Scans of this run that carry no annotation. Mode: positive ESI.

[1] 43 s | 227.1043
mz,intensity
89.0628,3
110.0768,3
117.9795,7
142.9694,2
146.9587,3
153.9585,3
161.0661,11
161.9677,4
163.0409,3
179.9538,3
183.0798,4
184.9868,4
186.9575,7
204.9661,3
205.0878,3
217.9284,3
225.0664,4
227.1044,100

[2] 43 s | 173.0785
mz,intensity
84.9609,16
86.0958,5
87.0442,7
110.1051,8
116.0801,6
122.0182,6
128.0507,6
131.9285,13
132.1023,6
143.9939,11
148.9773,8
149.9650,7
150.0121,18
155.0999,5
156.1028,7
159.0597,10
173.0785,100

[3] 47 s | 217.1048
mz,intensity
120.9800,7
128.9521,5
140.9864,6
144.0810,6
149.1355,2
151.9320,5
152.1429,5
154.0828,4
156.0810,8
217.1045,100

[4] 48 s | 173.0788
mz,intensity
84.9584,15
107.9485,7
110.0662,8
122.0191,9
126.9766,9
130.9624,7
131.9294,6
140.0475,10
143.9963,8
144.9788,8
145.0028,9
149.9996,6
150.0148,9
155.0232,11
155.1097,8
173.0785,100

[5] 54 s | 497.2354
mz,intensity
437.2381,25
495.2411,97
497.2340,100

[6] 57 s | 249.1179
mz,intensity
124.0837,7
131.9510,9
139.0571,6
145.0136,5
147.9667,10
150.1370,7
159.0695,5
161.0662,12
184.9310,7
190.9962,10
191.0953,6
200.0382,7
207.0519,25
244.0895,5
249.1193,100

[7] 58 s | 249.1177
mz,intensity
117.0507,5
143.0036,5
149.9809,5
160.9829,8
161.0646,5
167.9104,8
181.0244,9
183.0815,10
187.1161,12
189.0473,8
207.0545,36
208.0914,6
224.9788,6
225.0648,14
226.0634,5
230.0728,7
240.9756,5
249.1168,100

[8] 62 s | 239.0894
mz,intensity
89.0583,7
109.0968,8
113.9612,7
125.0597,10
139.9892,7
153.9509,6
170.9237,8
186.9336,18
209.9435,7
214.9338,8
219.9415,9
227.9353,5
239.0911,100

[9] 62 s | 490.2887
mz,intensity
89.0585,67
103.0391,100
131.0703,16
133.0854,79
147.0698,19
163.0923,15
177.1118,79
178.1147,17
191.0913,31
221.1356,16
235.1119,20
279.1579,16
431.2697,14
459.2772,21
473.2581,86
474.0015,18
474.2646,17
488.2505,15

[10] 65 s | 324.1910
mz,intensity
83.0870,8
84.9593,8
103.0385,7
121.0748,7
126.0909,24
131.0875,7
135.0934,17
136.0752,54
152.9578,7
163.0882,66
164.0727,17
181.0983,100
182.0811,19
183.0613,8
203.1155,8
213.0206,8
279.9150,9
324.1923,20

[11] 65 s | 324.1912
mz,intensity
81.0695,4
83.0139,7
94.0618,8
121.0771,8
122.0594,5
122.0775,5
125.0994,6
135.0893,10
136.0773,9
138.0964,5
163.0868,19
164.0736,19
181.0965,100
182.0823,20
212.0027,5
285.2775,8
300.1119,6
324.1912,12

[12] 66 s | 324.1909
mz,intensity
85.1011,4
93.0687,5
124.0732,7
126.0911,10
130.0829,5
135.0903,9
136.0750,20
158.0585,5
163.0861,35
164.0713,14
167.0253,6
181.0991,100
182.0839,24
205.0148,5
249.0341,5
281.0096,5
285.2803,7
324.1927,25

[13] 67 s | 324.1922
mz,intensity
126.0923,14
135.0902,10
163.0850,30
164.0716,14
181.0956,100
182.0545,4
182.0841,10
324.1921,11

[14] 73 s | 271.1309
mz,intensity
96.0804,5
104.0109,4
106.0656,5
109.1020,5
146.9067,9
163.0330,12
179.1169,8
181.0360,6
198.0620,7
206.9769,5
207.0572,13
210.1046,9
229.2108,8
233.0741,5
249.1219,9
252.0802,6
271.1310,100

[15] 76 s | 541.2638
mz,intensity
481.2595,27
482.2668,5
539.2688,100
541.2589,75

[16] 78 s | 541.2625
mz,intensity
481.2813,16
482.2661,9
539.2709,100
541.2652,77

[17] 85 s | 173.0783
mz,intensity
84.9608,6
97.9920,12
103.9489,6
109.0975,6
117.9412,7
122.0168,6
130.9632,4
131.9266,6
132.9566,7
138.0708,9
145.0744,19
148.9772,19
149.9451,7
149.9656,8
150.0141,18
154.9680,7
167.9743,13
173.0799,100

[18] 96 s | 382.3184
mz,intensity
145.1009,5
156.1381,68
157.1408,15
158.1123,6
183.1492,100
184.1523,5
197.9938,9
231.0855,6
279.6899,9
282.9659,4
294.9199,4
297.1454,4
306.8255,5
313.2064,11
340.9271,6
350.3458,5
352.9098,5
380.6556,7

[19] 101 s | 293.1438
mz,intensity
106.9185,10
148.0558,13
163.0319,16
172.8835,8
179.0240,9
181.0454,11
184.0687,10
199.0210,11
207.0588,21
208.0667,9
211.1300,8
224.1304,10
233.0741,12
240.1191,10
246.1595,10
251.0802,21
284.1437,10
293.1453,100

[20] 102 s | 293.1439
mz,intensity
93.0580,9
100.9933,8
126.0432,8
145.0149,7
149.0348,8
153.0627,9
163.0261,28
181.0367,45
189.0446,17
205.0110,10
205.0858,8
207.0508,9
249.1003,9
257.1186,7
259.8635,11
286.8836,8
288.8360,8
293.1444,100

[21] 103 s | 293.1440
mz,intensity
89.0539,12
118.9986,12
129.9687,13
147.0501,12
152.9321,14
161.0673,20
166.0864,19
175.0535,14
183.0810,13
189.0448,35
206.0211,12
207.0534,56
212.9167,15
218.0710,12
221.1581,12
225.0620,16
278.1129,30
293.1430,100

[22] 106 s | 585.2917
mz,intensity
525.2903,28
526.2937,5
583.2929,100
585.2870,84

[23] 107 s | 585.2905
mz,intensity
525.2852,9
526.2892,8
583.2911,79
585.2910,100

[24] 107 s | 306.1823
mz,intensity
76.0398,11
87.0484,11
149.0695,31
159.0901,10
173.1075,24
176.9865,10
181.0513,14
190.8858,11
241.8778,10
242.1085,26
247.1384,13
248.1381,14
253.8800,12
253.9119,14
263.9130,29
276.9348,10
289.1472,23
306.1819,100

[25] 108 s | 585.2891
mz,intensity
525.2870,22
526.2971,7
583.2952,100
585.2887,91

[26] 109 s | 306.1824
mz,intensity
89.0571,13
102.0680,15
107.0629,16
123.0634,12
133.0333,16
136.0713,13
163.0870,12
164.0644,13
177.8680,15
203.1500,12
253.8764,12
261.1780,16
263.9055,54
281.8733,19
282.9112,15
288.1629,14
289.1613,25
306.1841,100

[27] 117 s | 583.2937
mz,intensity
89.0617,2
103.0302,3
133.9676,2
190.0116,2
254.9274,2
272.1083,2
311.1532,2
318.9284,3
343.9309,2
356.1434,2
392.9177,2
439.0621,3
464.8797,3
525.2780,14
526.2941,5
534.2178,3
537.3762,2
583.2947,100

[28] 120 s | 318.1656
mz,intensity
99.0446,10
102.0983,16
137.0375,15
162.0930,14
170.0576,10
200.1350,10
200.9933,10
220.0295,10
233.2952,10
242.1412,19
252.0849,23
255.9086,12
270.0535,12
283.0139,14
301.1534,20
302.1677,10
316.1594,11
318.1671,100

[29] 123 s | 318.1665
mz,intensity
80.0589,8
89.0595,21
89.9414,7
105.0352,7
125.9174,6
145.0330,6
159.0976,6
170.0613,12
172.9218,8
192.0772,8
209.0835,9
214.0488,8
214.0910,8
221.9127,6
255.8739,6
301.2151,7
316.6626,6
318.1668,100

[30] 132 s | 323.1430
mz,intensity
134.9741,29
147.0358,100
160.0464,53
164.0695,41
178.9992,60
181.0623,28
182.0572,27
182.0815,49
193.1490,22
196.0074,26
204.0734,79
205.0146,22
222.0197,31
225.0943,21
235.0951,28
249.0422,66
293.0680,20
301.0913,26

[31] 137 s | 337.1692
mz,intensity
89.0600,30
133.0878,16
144.0744,14
148.0713,8
161.0658,13
166.0873,14
177.1114,21
181.0346,12
188.1036,12
189.0453,10
218.1033,10
221.1373,11
233.0696,13
251.0815,15
253.0861,9
277.0951,11
321.1295,9
337.1691,100

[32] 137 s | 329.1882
mz,intensity
89.0583,100
90.0625,11
131.0630,5
133.0856,66
134.0877,8
135.0903,7
144.0782,36
166.0903,9
175.0968,12
177.1112,32
208.0833,6
210.1128,9
221.1395,8
259.1454,5
262.1190,6
283.1732,8
327.1773,6
329.1891,9

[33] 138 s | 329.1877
mz,intensity
80.0525,5
87.0444,11
89.0584,100
133.0855,70
143.9293,8
144.0769,55
166.0896,21
167.0951,5
177.1133,50
178.1156,12
188.1037,7
193.0648,7
195.1175,6
199.0943,6
221.1411,10
239.1502,6
263.9027,6
283.1738,12

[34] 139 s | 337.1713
mz,intensity
89.0586,23
126.0429,2
133.0853,9
144.0765,5
163.0289,10
166.0906,10
177.1157,5
181.0386,5
207.0550,10
221.1412,2
225.0665,4
227.1029,2
233.0699,6
251.0796,15
277.0958,9
283.1725,4
290.9115,2
337.1696,100

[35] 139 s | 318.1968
mz,intensity
80.0537,15
87.0432,5
89.0595,100
102.0677,15
124.0813,19
133.0853,44
134.0895,6
155.0973,7
177.1111,24
178.1111,4

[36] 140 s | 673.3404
mz,intensity
613.3402,9
614.3425,6
671.3472,100
673.3406,64

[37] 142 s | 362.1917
mz,intensity
89.0596,11
90.0623,1
116.0681,1
127.0729,1
133.0841,9
144.0781,2
145.0184,1
166.0887,4
176.0848,1
177.1129,6
207.0569,3
241.1097,1
283.1720,2
308.7703,1
359.6841,6
360.1888,4
360.6916,2
362.1915,100

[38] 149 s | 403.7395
mz,intensity
80.0537,10
89.0589,100
102.0677,9
103.0401,10
111.0736,7
124.0817,9
133.0850,45
144.0797,15
146.0921,7
166.0910,27
169.8429,6
177.1114,27
188.1010,17
207.0526,6
233.0654,6
251.0854,10
277.0873,8
283.1747,10

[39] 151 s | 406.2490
mz,intensity
80.0541,28
89.0591,100
102.0667,19
124.0802,19
133.0853,70
146.0947,11
155.0988,14
164.1029,8
166.0904,6
168.1045,5
175.0978,4
177.1119,39
199.1278,5

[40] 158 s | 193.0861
mz,intensity
81.0675,8
85.0629,7
87.0862,10
107.0780,7
115.0560,8
120.0790,8
123.9646,6
133.0648,43
143.0521,7
144.0507,8
146.0594,8
148.0741,7
161.0581,8
163.0422,8
175.0768,18
175.0917,15
183.0856,9
193.0875,100

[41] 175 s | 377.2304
mz,intensity
87.0422,5
107.0828,4
145.0615,4
151.0921,4
157.0995,7
165.0542,5
169.0990,5
171.0775,5
180.0886,4
242.0910,4
243.2087,5
245.0927,4
267.1777,5
329.1496,4
359.1745,6
375.1709,11
375.2433,4
377.2286,100

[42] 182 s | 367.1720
mz,intensity
107.0824,26
133.0889,16
171.1344,16
177.0525,20
233.1807,20
247.1246,23
253.1664,18
281.1565,19
307.1533,66
308.1525,23
309.1674,18
315.2455,18
325.1018,20
351.2003,28
356.2018,22
363.1001,19
365.1897,30
367.1677,100

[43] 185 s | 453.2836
mz,intensity
79.0516,3
95.0837,5
123.1187,6
145.0280,5
165.0687,6
177.0564,4
201.1675,3
211.1477,3
215.1326,3
227.1523,3
255.2234,3
289.0789,3
289.1508,4
351.0715,4
393.1513,5
395.2485,4
451.2717,13
453.2847,100

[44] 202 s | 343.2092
mz,intensity
105.0688,3
123.1120,3
128.1407,3
133.0635,3
149.1369,4
165.0908,3
169.0249,3
175.1454,3
179.0571,3
183.0770,3
206.0399,3
239.0597,3
239.9737,4
240.2318,12
289.2197,3
318.1792,4
341.1693,3
343.2092,100

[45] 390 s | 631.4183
mz,intensity
568.4261,3
629.4241,62
631.4182,100

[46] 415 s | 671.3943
mz,intensity
117.0333,5
137.0592,13
145.0286,23
177.0547,100
178.0575,11
269.1171,6
477.3359,28
478.3356,5
671.3934,33

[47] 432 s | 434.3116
mz,intensity
98.9846,44
106.0681,7
116.9986,6
120.0780,15
132.8887,4
133.0333,14
135.0256,5
138.0535,6
152.0697,8
164.0741,13
178.1206,4
204.1084,5
212.0804,6
266.1511,5
340.2980,15
347.1372,5
373.2936,5
434.3089,100

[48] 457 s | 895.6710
mz,intensity
199.1697,12
227.2006,100
228.2038,15
255.2320,99
256.2354,17
283.2632,12

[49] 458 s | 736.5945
mz,intensity
87.0426,2
115.1120,2
117.0881,2
121.1069,2
143.1054,9
171.1357,2
175.1337,4
199.1772,2
214.1561,2
227.2014,35
228.2050,7
255.2343,3
311.2946,12
312.2959,3
347.2879,2
367.3573,2
563.5019,2
736.5947,100

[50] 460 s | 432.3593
mz,intensity
98.9839,31
116.9945,6
135.0795,18
137.0611,7
147.1134,5
150.1347,5
151.0764,11
152.0862,9
157.1035,6
163.1114,12
164.0837,42
189.0877,8
191.1067,100
203.1095,5
412.3683,9
429.3766,11
430.3733,41
432.3593,29

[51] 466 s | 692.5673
mz,intensity
95.0854,2
143.1064,12
158.0792,2
171.1371,2
199.1720,2
227.2016,37
228.2054,8
266.2861,2
283.2634,5
311.2946,8
321.2508,2
326.3048,4
414.3018,4
415.3162,2
516.5369,2
552.5378,18
553.5322,2
692.5659,100

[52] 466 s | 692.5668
mz,intensity
76.0375,2
143.1072,7
184.0771,3
199.1624,2
227.2010,30
228.2042,12
255.2342,5
283.2579,2
308.2946,2
311.2985,4
412.2853,2
414.3013,7
415.3018,3
534.5281,3
552.5358,19
553.5422,7
554.5488,2
692.5678,100

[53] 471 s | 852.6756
mz,intensity
171.1378,5
227.1999,19
228.2029,2
246.9218,1
255.2323,21
256.2363,5
283.2628,17
284.2665,5
311.2954,24
312.2986,6
313.3061,1
359.2889,1
808.0024,6
809.0139,2
848.7164,8
849.5732,1
849.7247,7
852.6776,100

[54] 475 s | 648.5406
mz,intensity
87.0427,4
117.0667,2
143.1046,5
171.1352,2
181.0646,2
199.1675,5
201.1363,2
213.1589,2
227.1998,42
228.1983,4
247.2904,2
267.2704,2
283.2636,4
311.3070,6
446.1978,2
630.5800,3
646.4592,2
648.5394,100

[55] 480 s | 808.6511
mz,intensity
121.1016,4
171.1371,4
199.1682,30
227.2001,23
228.2050,5
255.2365,15
256.2345,3
283.2611,13
284.2673,7
309.2764,29
310.2758,7
311.2986,7
331.2515,3
334.1714,11
352.1749,5
806.5690,8
806.6333,14
808.6511,100

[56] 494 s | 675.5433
mz,intensity
227.2012,94
228.2046,14
255.2320,100
256.2358,17

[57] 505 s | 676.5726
mz,intensity
133.0972,4
135.1132,2
186.1345,2
195.1368,2
227.2017,29
228.2040,2
253.1985,2
255.2336,15
256.2361,6
283.2619,2
311.2893,2
315.3048,2
337.2554,2
355.2640,2
395.3776,4
538.5210,2
631.5136,2
676.5734,100

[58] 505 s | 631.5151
mz,intensity
199.1696,6
227.2006,100
228.2045,13
255.2320,100
256.2361,14
283.2620,6

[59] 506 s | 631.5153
mz,intensity
199.1696,19
227.2012,92
228.2047,13
255.2323,100
256.2357,16
283.2631,29

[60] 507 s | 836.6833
mz,intensity
171.1351,1
227.2011,27
228.2036,3
255.2325,9
283.2622,15
284.2640,2
309.2784,10
310.2829,4
834.6716,7
836.6830,100

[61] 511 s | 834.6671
mz,intensity
227.2006,100
228.2046,18
309.2798,86
310.2817,21
311.2922,5
834.6691,57

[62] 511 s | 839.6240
mz,intensity
95.0841,1
227.2007,6
228.2039,5
229.2068,1
262.2519,1
280.2642,1
283.2593,1
298.2797,1
309.2768,5
310.2816,4
311.2949,1
557.3701,1
680.6219,1
808.0106,1
835.6654,4
836.6725,3
837.6793,1
839.6214,100

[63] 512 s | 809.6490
mz,intensity
171.1396,1
199.1674,3
227.2004,7
228.2113,1
255.2301,3
256.2345,1
283.2631,5
284.2668,5
285.2689,1
311.2937,7
312.3004,2
313.3024,2
805.6016,2
805.7054,1
806.6154,2
806.6845,1
807.6500,1
809.6477,100

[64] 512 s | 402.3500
mz,intensity
107.0833,2
108.0565,2
121.0631,3
123.0442,2
135.0811,2
136.0516,8
137.0594,36
138.0670,9
139.0715,2
149.0573,3
150.0685,3
163.0753,4
177.0913,24
191.1071,2
192.1118,1
400.3739,2
402.3502,100

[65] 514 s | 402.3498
mz,intensity
109.0630,3
121.0640,5
136.0519,13
137.0596,46
138.0663,15
149.0596,2
149.0957,3
150.0665,4
151.0726,2
163.0720,5
164.0794,2
177.0910,25
178.0952,4
191.1077,2
400.3690,2
402.3491,100

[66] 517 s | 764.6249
mz,intensity
199.1694,42
227.2007,98
228.2037,14
255.2321,33
256.2367,6
283.2632,100
284.2671,19
311.2953,39
312.2987,9
764.6246,66

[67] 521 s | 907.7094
mz,intensity
227.2006,100
228.2045,14
255.2319,69
256.2358,11
283.2631,65
284.2662,12
311.2943,99
312.2983,16

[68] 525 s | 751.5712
mz,intensity
227.2014,4
228.2060,1
283.2624,1
309.2791,2
310.2786,1
469.3103,1
551.3890,1
747.6191,1
748.6292,8
749.6335,4
751.5699,100

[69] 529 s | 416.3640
mz,intensity
122.0710,7
123.0808,6
149.0972,5
150.0669,9
151.0751,100
152.0826,10
177.0902,15
191.1068,16
192.1095,4
205.1227,5
416.3654,69

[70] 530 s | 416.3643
mz,intensity
123.0798,5
150.0667,7
151.0754,76
152.0798,7
177.0900,8
191.1057,18
205.1212,4
416.3650,100

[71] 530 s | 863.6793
mz,intensity
227.2008,100
228.2036,13
255.2307,28
283.2632,22
284.2668,5
311.2944,98
312.2977,20

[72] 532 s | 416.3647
mz,intensity
123.0795,3
150.0675,9
151.0753,71
152.0801,8
177.0916,7
191.1061,15
205.1223,4
416.3646,100

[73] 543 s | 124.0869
mz,intensity
83.0588,10
124.0870,100

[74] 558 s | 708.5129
mz,intensity
251.0455,14
307.1103,5
327.0748,22
328.0819,9
383.1364,16
439.2075,44
440.2051,11
495.2659,100
496.2671,31
551.3260,23
607.3885,22
608.3980,6
663.3896,5
663.4548,82
664.4559,49
665.4471,5
666.4720,4
708.5110,11

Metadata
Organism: Homo sapiens
Mass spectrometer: maXis
Extract: 90% ethanol
Material: feces (swab extract)
Method: RP C18 LC-MS/MS positive, maXis qTOF
Dataset: AMG 500 antibiotics 09222016
MassIVE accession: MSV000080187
